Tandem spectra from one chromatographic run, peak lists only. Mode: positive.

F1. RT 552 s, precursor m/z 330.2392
{"mz_array": [231.1623, 213.1552, 199.1401, 185.1648, 171.1482, 132.1066, 86.0983, 72.0823, 57.0607, 55.0571], "intensity_array": [9, 9, 16, 16, 78, 3, 14, 100, 6, 16]}

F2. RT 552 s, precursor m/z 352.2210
{"mz_array": [253.1574, 251.0062, 249.1596, 239.1606, 239.1360, 225.1173, 221.9530, 208.9420, 176.9633], "intensity_array": [13, 25, 29, 16, 100, 12, 31, 8, 18]}

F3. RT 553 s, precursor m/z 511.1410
{"mz_array": [493.1385, 493.1163, 315.0726, 315.0550, 313.0237, 297.0514, 235.0386, 235.0157, 204.0418, 204.0278], "intensity_array": [100, 55, 36, 33, 43, 63, 38, 25, 41, 26]}

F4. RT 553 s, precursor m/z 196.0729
{"mz_array": [137.0590, 122.0361, 94.0418, 79.0534, 67.9327, 66.0475, 66.0444, 55.0204, 51.9460, 51.0257], "intensity_array": [100, 25, 42, 11, 10, 10, 8, 4, 7, 7]}

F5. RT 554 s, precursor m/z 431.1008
{"mz_array": [413.1107, 371.0694, 301.1537, 257.0512, 253.0361, 235.0286, 220.0018, 213.1305, 163.0083, 160.9931], "intensity_array": [44, 19, 13, 16, 12, 100, 52, 18, 19, 26]}

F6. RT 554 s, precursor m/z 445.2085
{"mz_array": [445.2101, 312.1827, 284.1797, 267.1508, 243.0948, 185.1062, 168.0795, 158.0964, 156.0777, 143.0730], "intensity_array": [68, 30, 31, 36, 49, 50, 28, 100, 47, 33]}

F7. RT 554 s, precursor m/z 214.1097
{"mz_array": [173.0450, 137.0574, 136.9321, 131.9343, 105.0706, 103.0567, 92.0582, 90.9028, 79.0576, 77.0418], "intensity_array": [36, 43, 5, 10, 100, 19, 17, 22, 12, 44]}

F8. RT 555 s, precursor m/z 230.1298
{"mz_array": [230.1271, 212.1175, 188.1158, 187.1106, 186.0979, 172.0838, 161.1111, 159.0897, 150.0875, 81.0431], "intensity_array": [100, 12, 23, 58, 11, 9, 31, 17, 17, 12]}

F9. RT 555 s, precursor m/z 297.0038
{"mz_array": [281.0475, 265.0194, 250.9874, 248.9887, 207.0310, 205.0166, 191.0012, 159.0142, 137.0597, 131.0043], "intensity_array": [100, 73, 19, 90, 25, 35, 22, 13, 33, 14]}

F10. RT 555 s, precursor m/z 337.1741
{"mz_array": [337.1720, 292.1374, 291.1300, 277.1159, 276.1100, 261.0854, 236.9798, 231.0977, 192.9933, 176.9633], "intensity_array": [100, 35, 38, 40, 11, 14, 12, 10, 17, 19]}

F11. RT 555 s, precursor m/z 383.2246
{"mz_array": [383.2297, 280.2014, 238.1548, 235.0340, 206.0007, 187.1245, 184.0791, 137.0618, 97.0724, 72.0841], "intensity_array": [100, 6, 40, 11, 11, 5, 5, 9, 13, 5]}

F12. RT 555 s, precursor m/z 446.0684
{"mz_array": [429.1912, 369.0484, 313.1650, 244.0977, 224.0098, 221.9577, 190.9774, 185.1123, 171.0670, 159.1031], "intensity_array": [32, 30, 36, 32, 100, 31, 36, 42, 30, 61]}

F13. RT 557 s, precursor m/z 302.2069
{"mz_array": [212.1064, 171.1201, 143.1176, 132.1040, 120.0846, 86.0979, 75.0582, 69.0750, 69.0678], "intensity_array": [4, 4, 100, 9, 4, 72, 21, 7, 5]}

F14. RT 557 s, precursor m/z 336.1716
{"mz_array": [336.1702, 291.1377, 290.1306, 276.1144, 261.0886, 260.0808, 247.1245, 233.1060, 230.0966, 204.0799], "intensity_array": [100, 49, 29, 44, 9, 22, 8, 10, 9, 9]}

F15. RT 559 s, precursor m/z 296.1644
{"mz_array": [192.9985, 179.0813, 176.9651, 167.9798, 151.0888, 123.0887, 121.0874, 121.0788, 120.0800, 104.0603], "intensity_array": [100, 28, 33, 27, 30, 19, 39, 35, 31, 20]}

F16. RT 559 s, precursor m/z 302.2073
{"mz_array": [245.1759, 171.1118, 143.1179, 132.1035, 86.0984, 75.0574, 69.0697], "intensity_array": [4, 14, 100, 11, 74, 14, 7]}

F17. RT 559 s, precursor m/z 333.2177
{"mz_array": [221.9597, 212.1039, 202.1236, 200.0907, 190.1195, 174.1275, 173.1278, 119.0754, 101.0594, 98.9739], "intensity_array": [71, 100, 60, 90, 95, 56, 83, 52, 69, 47]}

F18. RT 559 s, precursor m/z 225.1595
{"mz_array": [225.1591, 209.0296, 192.9969, 190.9942, 167.0747, 166.9832, 134.0648, 133.0650, 111.0902, 70.0670], "intensity_array": [44, 100, 88, 10, 9, 21, 40, 19, 32, 29]}

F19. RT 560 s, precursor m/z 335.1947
{"mz_array": [289.1373, 190.1253, 169.0552, 149.0183, 142.1237, 124.1152, 109.0923, 91.0629, 71.0784, 56.0493], "intensity_array": [6, 8, 7, 13, 100, 8, 6, 9, 5, 4]}

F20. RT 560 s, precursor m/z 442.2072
{"mz_array": [442.2091, 396.0799, 327.1475, 268.0981, 196.0587, 185.1056, 184.0685, 168.0786, 156.0874, 156.0750], "intensity_array": [19, 24, 100, 29, 21, 79, 24, 54, 17, 22]}

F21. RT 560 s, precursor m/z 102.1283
{"mz_array": [74.0951, 72.9335, 72.0785, 60.9897, 60.9837, 58.0685], "intensity_array": [32, 5, 21, 43, 10, 100]}

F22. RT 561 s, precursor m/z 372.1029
{"mz_array": [356.0667, 282.0620, 268.0157, 267.9995, 267.0015, 266.0237, 251.9726, 250.9677, 207.0346, 73.0496], "intensity_array": [71, 40, 29, 100, 64, 24, 78, 58, 20, 37]}

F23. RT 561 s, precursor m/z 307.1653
{"mz_array": [289.1157, 183.0886, 147.0464, 144.1019, 142.0951, 136.0733, 119.0499, 91.0559, 71.0886, 70.0667], "intensity_array": [6, 5, 4, 100, 8, 25, 14, 31, 6, 46]}

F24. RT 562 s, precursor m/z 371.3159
{"mz_array": [355.0692, 285.0154, 281.0524, 266.9980, 265.0206, 250.9660, 248.9890, 222.9363, 178.9679, 73.0486], "intensity_array": [45, 9, 19, 100, 23, 53, 17, 13, 10, 31]}

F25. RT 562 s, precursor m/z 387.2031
{"mz_array": [284.1724, 213.1047, 196.0832, 185.1029, 168.0806, 158.0946, 157.0937, 156.0781, 143.0723, 127.0901], "intensity_array": [33, 44, 25, 38, 41, 100, 15, 23, 39, 25]}

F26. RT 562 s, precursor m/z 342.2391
{"mz_array": [229.1509, 227.1783, 227.1662, 199.1815, 116.0709, 86.0983, 70.0667], "intensity_array": [5, 16, 10, 70, 52, 100, 22]}

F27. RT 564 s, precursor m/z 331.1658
{"mz_array": [286.1109, 285.1024, 285.0848, 206.1185, 181.0926, 153.1025, 147.0406, 135.0682, 98.9857, 72.0791], "intensity_array": [33, 24, 22, 100, 41, 47, 28, 65, 21, 18]}

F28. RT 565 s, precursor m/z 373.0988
{"mz_array": [357.0751, 357.0604, 283.0508, 270.9781, 268.9992, 267.0057, 252.9630, 250.9893, 250.9740, 73.0485], "intensity_array": [25, 27, 24, 16, 100, 55, 40, 17, 36, 40]}

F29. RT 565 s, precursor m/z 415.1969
{"mz_array": [415.1913, 241.0805, 203.1080, 185.1071, 171.0885, 168.0795, 158.0978, 144.0798, 130.0675, 116.0688], "intensity_array": [80, 93, 76, 53, 39, 47, 100, 47, 48, 49]}

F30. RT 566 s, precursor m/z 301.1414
{"mz_array": [301.1369, 252.9765, 168.0913, 70.0683], "intensity_array": [100, 19, 4, 20]}

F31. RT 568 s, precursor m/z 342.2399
{"mz_array": [296.1733, 229.1582, 227.1821, 227.1689, 199.1811, 153.0653, 121.0571, 116.0721, 86.0980, 70.0670], "intensity_array": [3, 17, 7, 18, 90, 5, 4, 56, 100, 29]}

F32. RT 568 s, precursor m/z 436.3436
{"mz_array": [418.2326, 253.1528, 225.1586, 197.1645, 154.0871, 149.0232, 144.1032, 140.1066, 126.0904, 84.0811], "intensity_array": [34, 28, 100, 8, 5, 3, 5, 3, 29, 4]}

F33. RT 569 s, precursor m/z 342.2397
{"mz_array": [306.1111, 236.0943, 229.1615, 227.1801, 199.1772, 116.0712, 86.0980, 70.0666], "intensity_array": [4, 4, 11, 21, 71, 62, 100, 39]}

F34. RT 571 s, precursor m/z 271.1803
{"mz_array": [271.1787, 154.0602, 151.1230, 121.0638, 110.0847, 103.0536, 93.0713, 91.0567, 77.0404, 70.0669], "intensity_array": [100, 3, 59, 26, 2, 11, 6, 8, 13, 6]}

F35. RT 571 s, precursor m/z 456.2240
{"mz_array": [341.1602, 282.1108, 226.1138, 212.0994, 185.1113, 168.0844, 167.0444, 158.0946, 156.0799, 116.0682], "intensity_array": [100, 61, 33, 32, 62, 42, 33, 61, 36, 30]}

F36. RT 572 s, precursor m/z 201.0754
{"mz_array": [141.9567, 137.0240, 100.9331, 97.9692, 89.0413, 87.0444, 86.0633, 67.9341, 56.9460, 55.9408], "intensity_array": [9, 100, 16, 39, 7, 26, 7, 9, 41, 16]}

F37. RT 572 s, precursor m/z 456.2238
{"mz_array": [456.2267, 341.1594, 299.1257, 230.1254, 227.0972, 196.0781, 185.1059, 168.0809, 158.0966, 116.0684], "intensity_array": [44, 100, 19, 30, 20, 23, 74, 55, 57, 39]}

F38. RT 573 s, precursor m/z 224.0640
{"mz_array": [208.0342, 207.0396, 192.0053, 191.0008, 165.9838, 161.9587, 150.0357, 133.0120, 96.9445, 73.0502], "intensity_array": [100, 14, 88, 21, 18, 15, 6, 8, 9, 6]}

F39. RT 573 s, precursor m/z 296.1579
{"mz_array": [296.1586, 120.0824, 105.0323], "intensity_array": [100, 11, 4]}

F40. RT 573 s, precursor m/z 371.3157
{"mz_array": [355.0698, 281.0517, 266.9968, 265.0205, 250.9660, 248.9922, 222.9417, 207.0326, 190.9980, 73.0469], "intensity_array": [47, 16, 100, 13, 31, 11, 10, 11, 6, 22]}

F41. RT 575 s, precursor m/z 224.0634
{"mz_array": [208.0316, 192.0041, 191.0024, 163.9738, 141.9404, 137.9646, 136.9279, 134.0185, 116.0026, 55.9405], "intensity_array": [86, 100, 24, 17, 8, 17, 6, 9, 9, 8]}

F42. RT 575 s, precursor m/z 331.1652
{"mz_array": [331.1622, 212.0676, 206.1200, 188.1114, 153.0983, 147.0394, 135.0661, 107.0458, 98.9863, 70.0692], "intensity_array": [66, 9, 100, 9, 13, 27, 49, 11, 8, 11]}

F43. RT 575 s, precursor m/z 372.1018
{"mz_array": [356.0776, 356.0665, 267.9998, 266.9988, 251.9682, 250.9670, 249.9869, 222.9322, 74.0507, 73.0478], "intensity_array": [28, 24, 100, 47, 40, 13, 32, 18, 19, 26]}

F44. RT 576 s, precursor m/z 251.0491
{"mz_array": [205.1010, 191.0797, 167.0325, 166.9563, 159.0115, 139.0349, 135.0542, 110.0622, 101.0656, 60.9905], "intensity_array": [32, 31, 69, 37, 64, 100, 39, 24, 23, 26]}

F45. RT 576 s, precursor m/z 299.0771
{"mz_array": [283.0484, 283.0361, 281.0528, 267.0319, 267.0054, 250.9909, 207.0128, 193.0011, 140.1120, 128.1047], "intensity_array": [85, 21, 42, 62, 31, 100, 64, 26, 37, 36]}

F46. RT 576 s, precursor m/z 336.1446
{"mz_array": [290.1151, 194.1152, 194.0982, 169.0496, 168.1070, 148.1118, 122.0984, 73.0853, 55.0186], "intensity_array": [18, 100, 30, 35, 48, 45, 24, 5, 4]}

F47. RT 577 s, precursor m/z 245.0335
{"mz_array": [216.0960, 170.0956, 168.0818, 167.0767, 154.0676, 144.0802, 143.0680, 101.0598, 98.9766, 84.9617], "intensity_array": [37, 68, 100, 44, 49, 26, 26, 95, 45, 50]}

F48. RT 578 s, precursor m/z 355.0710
{"mz_array": [266.9992, 250.9771, 91.0541, 73.0467], "intensity_array": [100, 13, 8, 21]}

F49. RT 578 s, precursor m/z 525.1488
{"mz_array": [368.0823, 279.0154, 196.0764, 192.0350, 185.1079, 168.0878, 168.0794, 158.0957, 143.0701, 129.0710], "intensity_array": [21, 30, 12, 82, 34, 25, 20, 100, 25, 13]}

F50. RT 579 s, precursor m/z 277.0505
{"mz_array": [217.8568, 216.0971, 156.8935, 145.0032, 130.9900, 127.8617, 101.0615, 98.9795, 87.0043, 73.0303], "intensity_array": [9, 18, 16, 37, 7, 14, 100, 12, 23, 11]}

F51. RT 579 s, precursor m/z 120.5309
{"mz_array": [98.9759, 91.0588, 77.0403, 65.0431, 60.9867, 56.9732, 56.9672, 54.9878, 51.0236, 50.0238], "intensity_array": [100, 15, 30, 5, 7, 5, 5, 19, 6, 11]}

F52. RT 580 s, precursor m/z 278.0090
{"mz_array": [189.9870, 175.9749, 173.9653, 161.9530, 131.9489, 114.9450, 101.0597, 100.9354, 72.9387, 55.9380], "intensity_array": [43, 42, 27, 38, 34, 38, 100, 24, 44, 39]}

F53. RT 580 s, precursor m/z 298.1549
{"mz_array": [282.0515, 280.1563, 280.1382, 266.0239, 266.0072, 249.9888, 208.0259, 186.0938, 143.0639, 73.0494], "intensity_array": [100, 47, 19, 47, 7, 52, 10, 18, 19, 12]}

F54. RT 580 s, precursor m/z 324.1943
{"mz_array": [306.1629, 306.1518, 279.0867, 205.0921, 201.0499, 149.0204, 143.0691, 125.0591, 121.0650, 82.9882], "intensity_array": [15, 10, 26, 16, 20, 100, 37, 10, 12, 13]}

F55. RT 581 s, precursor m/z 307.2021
{"mz_array": [307.1996, 289.1260, 261.1999, 261.1868, 261.1161, 219.9844, 108.0783, 94.0666, 69.0721, 57.0761], "intensity_array": [100, 9, 9, 7, 7, 12, 17, 23, 4, 4]}

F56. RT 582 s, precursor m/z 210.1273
{"mz_array": [210.1288, 194.0946, 193.0980, 167.0683, 166.0675, 77.0385, 72.9363, 71.9308, 56.9701, 56.9440], "intensity_array": [100, 39, 38, 12, 8, 11, 13, 9, 7, 14]}

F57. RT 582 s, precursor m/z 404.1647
{"mz_array": [404.1643, 239.0831, 211.0854, 211.0505, 183.0600, 183.0500, 178.0852, 170.0965, 132.0832, 130.0685], "intensity_array": [100, 68, 16, 18, 65, 17, 44, 36, 49, 28]}

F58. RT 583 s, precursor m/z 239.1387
{"mz_array": [222.1459, 222.1364, 194.1035, 193.0919, 182.0742, 151.0851, 135.0880, 133.0812, 121.0773, 108.0824], "intensity_array": [36, 36, 56, 100, 22, 54, 19, 46, 53, 75]}

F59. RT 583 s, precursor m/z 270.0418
{"mz_array": [229.0079, 211.0025, 192.9991, 192.9932, 183.0648, 91.0610, 86.0959, 82.9599, 72.9382, 55.0574], "intensity_array": [47, 100, 17, 29, 17, 4, 15, 23, 11, 9]}

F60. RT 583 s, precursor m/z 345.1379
{"mz_array": [258.0342, 245.1200, 221.0818, 203.0769, 185.1146, 146.0594, 143.0844, 131.0851, 128.0594, 91.0530], "intensity_array": [18, 53, 100, 36, 69, 27, 13, 26, 32, 21]}

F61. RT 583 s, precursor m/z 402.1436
{"mz_array": [384.1841, 356.1247, 338.1348, 337.1339, 255.1125, 242.0705, 214.0839, 170.0411, 101.0586, 72.0832], "intensity_array": [46, 59, 43, 43, 100, 67, 34, 41, 31, 50]}

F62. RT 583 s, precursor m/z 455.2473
{"mz_array": [401.1320, 357.2121, 296.1581, 278.1561, 278.1384, 197.0955, 197.0811, 179.0854, 140.0749, 86.0987], "intensity_array": [10, 18, 100, 28, 24, 10, 15, 16, 20, 13]}

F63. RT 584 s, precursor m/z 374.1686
{"mz_array": [358.0705, 269.9974, 268.0045, 263.1244, 252.9755, 115.0395, 87.0472, 74.0482, 73.0557, 73.0488], "intensity_array": [100, 97, 29, 29, 28, 25, 16, 20, 10, 10]}

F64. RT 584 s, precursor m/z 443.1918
{"mz_array": [443.1947, 397.1212, 328.1266, 300.1317, 227.1067, 171.0911, 170.0493, 167.0491, 154.0661, 144.0824], "intensity_array": [18, 34, 57, 27, 39, 100, 22, 18, 25, 79]}

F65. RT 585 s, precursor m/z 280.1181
{"mz_array": [262.1066, 202.0502, 177.0541, 150.0268, 149.0579, 149.0233, 145.0333, 134.0320, 117.0349, 65.0401], "intensity_array": [12, 16, 34, 100, 9, 97, 21, 10, 24, 10]}

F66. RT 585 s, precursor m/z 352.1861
{"mz_array": [334.1128, 282.1577, 209.0818, 181.0923, 172.0899, 169.0928, 158.1122, 144.1017, 84.0443, 70.0674], "intensity_array": [29, 30, 17, 75, 21, 10, 10, 31, 18, 100]}

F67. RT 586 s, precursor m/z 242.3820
{"mz_array": [197.1114, 196.1676, 185.1054, 170.0941, 168.0808, 167.0711, 157.0805, 144.0801, 141.9561, 129.0775], "intensity_array": [20, 45, 100, 49, 19, 19, 20, 56, 30, 49]}

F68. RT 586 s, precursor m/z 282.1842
{"mz_array": [265.1279, 210.0491, 194.1188, 176.1068, 158.9029, 148.1121, 134.1030, 134.0950, 133.0845, 120.0855], "intensity_array": [5, 9, 100, 27, 4, 35, 6, 19, 9, 5]}

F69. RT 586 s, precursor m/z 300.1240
{"mz_array": [300.1269, 240.1053, 213.0783, 212.0700, 208.0850, 184.0758, 183.0759, 182.0676, 167.0743, 156.0781], "intensity_array": [49, 19, 100, 87, 10, 35, 4, 5, 6, 4]}

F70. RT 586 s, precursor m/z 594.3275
{"mz_array": [243.1471, 214.1184, 170.1009, 144.0738], "intensity_array": [100, 9, 6, 20]}

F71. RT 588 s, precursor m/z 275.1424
{"mz_array": [258.1436, 202.0477, 144.0999, 138.0891, 121.0630, 104.0533, 77.0400, 70.0680, 61.0120, 56.0530], "intensity_array": [25, 12, 100, 8, 7, 21, 5, 53, 17, 13]}

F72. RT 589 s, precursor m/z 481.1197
{"mz_array": [481.1245, 391.1770, 370.0858, 251.0926, 249.0678, 231.0432, 181.0605, 176.0533, 91.0555, 84.0438], "intensity_array": [100, 13, 12, 23, 69, 10, 13, 15, 8, 10]}

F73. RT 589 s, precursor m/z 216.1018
{"mz_array": [216.1029, 200.0607, 198.1126, 143.0674, 128.9837, 126.0859, 108.0415, 86.0979, 84.9601, 77.0410], "intensity_array": [50, 14, 100, 23, 6, 44, 46, 14, 18, 22]}

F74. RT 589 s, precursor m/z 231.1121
{"mz_array": [231.1092, 216.1241, 203.0700, 143.9442, 128.9498, 115.0514, 112.9044, 84.9562, 71.9323, 55.9384], "intensity_array": [100, 15, 67, 28, 27, 17, 17, 15, 18, 28]}

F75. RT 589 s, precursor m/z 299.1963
{"mz_array": [299.1928, 283.0581, 267.0180, 250.9892, 209.0236, 183.1106, 142.1224, 126.0947, 81.0692, 72.0850], "intensity_array": [40, 100, 41, 75, 22, 29, 59, 56, 21, 20]}

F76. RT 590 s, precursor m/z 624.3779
{"mz_array": [607.3613, 607.3164, 515.3129, 441.2738, 369.2231, 221.1404, 203.1314, 203.1189, 149.0794, 75.0472], "intensity_array": [100, 21, 10, 27, 11, 16, 7, 8, 26, 11]}

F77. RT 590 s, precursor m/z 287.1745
{"mz_array": [287.1738, 167.1138, 159.0228, 121.0639, 103.0544, 91.0565, 71.0552, 56.9642], "intensity_array": [100, 11, 5, 8, 6, 12, 6, 4]}

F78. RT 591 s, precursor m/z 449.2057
{"mz_array": [403.1970, 136.0748], "intensity_array": [100, 15]}

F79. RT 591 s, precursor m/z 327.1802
{"mz_array": [310.1563, 252.9315, 233.0312, 215.0281, 184.0971, 174.9899, 152.0578, 151.0571, 144.0798, 98.9849], "intensity_array": [37, 17, 14, 35, 29, 14, 20, 13, 10, 100]}

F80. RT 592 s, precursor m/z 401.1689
{"mz_array": [383.1672, 239.1234, 238.1080, 238.0918, 114.0543, 85.0282], "intensity_array": [8, 20, 100, 13, 5, 12]}

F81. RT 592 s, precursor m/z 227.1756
{"mz_array": [211.0921, 183.0925, 168.0756, 167.9164, 154.0700, 153.0635, 132.8989, 113.9616, 86.0970, 84.9613], "intensity_array": [34, 100, 20, 20, 29, 39, 67, 17, 29, 43]}

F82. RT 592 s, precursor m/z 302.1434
{"mz_array": [284.1231, 228.1167, 182.0845, 153.0687, 137.0607, 124.0368, 121.0675, 86.0990, 55.0572], "intensity_array": [100, 45, 87, 24, 12, 55, 82, 9, 7]}

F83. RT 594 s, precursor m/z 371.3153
{"mz_array": [355.0690, 281.0502, 268.9766, 266.9964, 265.0258, 250.9682, 248.9896, 222.9318, 207.0330, 73.0481], "intensity_array": [31, 23, 7, 100, 6, 48, 19, 7, 8, 36]}

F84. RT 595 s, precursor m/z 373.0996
{"mz_array": [357.0693, 269.0013, 268.0076, 267.0025, 252.9705, 251.9741, 250.9717, 224.9328, 167.0819, 73.0471], "intensity_array": [79, 100, 47, 33, 78, 16, 41, 18, 16, 36]}

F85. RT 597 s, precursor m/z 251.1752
{"mz_array": [251.1759, 177.1078, 159.0112, 137.1066, 136.0983, 135.0947, 132.9010, 124.0441, 109.0783, 55.0547], "intensity_array": [100, 6, 10, 36, 7, 29, 3, 4, 5, 3]}

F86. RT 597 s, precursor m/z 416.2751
{"mz_array": [398.2836, 398.2574, 267.1615, 257.1851, 239.1775, 212.0748, 158.0989, 154.1166, 126.0879, 88.0263], "intensity_array": [19, 22, 37, 15, 100, 9, 6, 18, 30, 8]}

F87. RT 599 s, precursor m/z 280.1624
{"mz_array": [206.0572, 150.0267, 149.0241, 130.0677, 121.0260, 94.0339, 86.0623, 65.0391, 57.0728], "intensity_array": [5, 88, 100, 6, 34, 5, 10, 7, 5]}

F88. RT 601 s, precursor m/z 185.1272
{"mz_array": [170.0845, 169.0722, 168.0791, 167.0725, 144.0789, 143.0754, 142.0637, 139.0529, 128.0478, 115.0516], "intensity_array": [64, 36, 72, 83, 100, 42, 60, 33, 47, 71]}

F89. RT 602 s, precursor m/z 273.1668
{"mz_array": [273.1640, 255.1282, 202.0668, 199.0938, 93.0683, 86.1004, 56.9669], "intensity_array": [100, 4, 4, 15, 5, 2, 6]}

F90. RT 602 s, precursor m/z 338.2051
{"mz_array": [338.2018, 225.1184, 207.1071, 188.1026, 136.0722, 91.0548], "intensity_array": [100, 24, 3, 6, 5, 4]}

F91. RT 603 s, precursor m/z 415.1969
{"mz_array": [300.1348, 241.0789, 187.1023, 185.1068, 168.0834, 159.1146, 158.0995, 143.0758, 130.0638, 128.0629], "intensity_array": [83, 58, 44, 29, 45, 27, 100, 70, 30, 24]}

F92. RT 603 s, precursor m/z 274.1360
{"mz_array": [228.0680, 201.0428, 199.1017, 181.0880, 173.0544, 79.0542, 77.0366, 55.9363], "intensity_array": [10, 100, 29, 3, 26, 6, 6, 5]}

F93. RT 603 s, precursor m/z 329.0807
{"mz_array": [311.1079, 283.0725, 281.0571, 246.8559, 183.0733, 174.9933, 158.0979, 136.0058, 98.9852, 81.0350], "intensity_array": [5, 100, 11, 6, 12, 28, 7, 7, 29, 5]}

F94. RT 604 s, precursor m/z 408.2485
{"mz_array": [390.2315, 334.1383, 324.2105, 227.1775, 199.1949, 199.1772, 196.0814, 149.0235, 86.0975, 69.0687], "intensity_array": [19, 17, 4, 56, 13, 58, 3, 9, 100, 8]}

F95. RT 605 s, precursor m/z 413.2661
{"mz_array": [413.2661, 395.1672, 283.0845], "intensity_array": [100, 13, 6]}

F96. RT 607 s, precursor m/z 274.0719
{"mz_array": [256.1358, 256.0646, 201.0464, 199.0880, 186.0827, 148.9659, 77.0411, 77.0352, 72.9371], "intensity_array": [16, 12, 100, 14, 20, 6, 17, 4, 12]}

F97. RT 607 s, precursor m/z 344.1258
{"mz_array": [327.0777, 326.1526, 228.0906, 215.0230, 173.1317, 173.1237, 158.0289, 144.1031, 144.0968, 130.0350], "intensity_array": [100, 15, 8, 12, 5, 11, 7, 15, 17, 13]}

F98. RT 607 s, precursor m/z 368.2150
{"mz_array": [368.2125, 213.1275, 206.9671, 197.0957, 149.0219], "intensity_array": [100, 6, 6, 7, 8]}

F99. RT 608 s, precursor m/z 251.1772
{"mz_array": [251.1792, 169.0138, 163.0775, 159.0127, 137.1083, 135.0845, 95.0649, 95.0589, 77.0359, 67.0577], "intensity_array": [100, 8, 12, 43, 83, 8, 9, 39, 21, 11]}

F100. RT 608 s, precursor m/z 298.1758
{"mz_array": [282.0522, 280.1179, 267.9940, 266.0184, 249.9847, 224.1241, 197.1287, 192.0052, 127.0856, 110.0816], "intensity_array": [100, 20, 19, 50, 72, 26, 27, 32, 51, 29]}

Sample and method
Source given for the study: vinegar
Instrument: Agilent 5977B,  TripleTOF5600
This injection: material: commercial vinegar
Data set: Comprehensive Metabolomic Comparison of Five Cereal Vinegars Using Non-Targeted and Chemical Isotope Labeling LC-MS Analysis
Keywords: GC-MS, LC-MS
